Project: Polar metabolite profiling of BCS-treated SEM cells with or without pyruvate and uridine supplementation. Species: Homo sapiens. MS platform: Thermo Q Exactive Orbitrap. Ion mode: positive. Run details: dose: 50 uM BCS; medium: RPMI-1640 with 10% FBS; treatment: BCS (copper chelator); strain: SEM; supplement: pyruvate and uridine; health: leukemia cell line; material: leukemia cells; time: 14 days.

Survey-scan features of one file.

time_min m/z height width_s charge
8.60 299.111 4.1e4 20 -
8.60 708.503 4.0e4 14 -
8.60 179.091 3.6e4 11 -
8.62 88.112 3.1e5 15 -
8.62 332.093 1.7e5 14 -
8.62 131.162 6.2e4 29 -
8.62 582.985 4.9e4 15 -
8.62 234.982 4.5e4 15 -
8.62 195.137 3.8e4 20 -
8.65 310.112 2.3e5 15 -
8.65 124.072 1.8e5 12 -
8.65 292.102 1.3e5 15 -
8.65 316.117 7.8e4 8 -
8.65 120.070 7.7e4 9 -
8.65 332.112 5.6e4 8 -
8.65 436.339 5.1e4 21 -
8.65 97.076 4.1e4 12 -
8.65 156.101 3.9e4 18 -
8.67 196.063 1.5e5 11 -
8.67 328.112 1.1e5 9 -
8.67 165.079 7.8e4 9 -
8.67 581.006 6.5e4 12 -
8.67 162.997 6.2e4 23 -
8.67 295.210 6.1e4 32 -
8.67 279.092 5.7e4 21 -
8.67 179.127 4.7e4 26 -
8.67 312.113 4.5e4 18 -
8.67 133.086 4.2e4 15 -
8.67 173.164 4.1e4 18 -
8.67 172.169 3.9e4 15 -
8.70 177.159 1.7e5 42 -
8.70 293.009 9.0e4 12 -
8.70 401.212 8.3e4 24 -
8.70 255.008 7.9e4 21 -
8.70 73.064 6.2e4 26 -
8.70 141.138 6.0e4 33 -
8.70 368.261 5.6e4 20 -
8.70 449.335 4.7e4 14 -
8.70 193.158 4.5e4 23 -
8.70 177.112 4.3e4 18 -
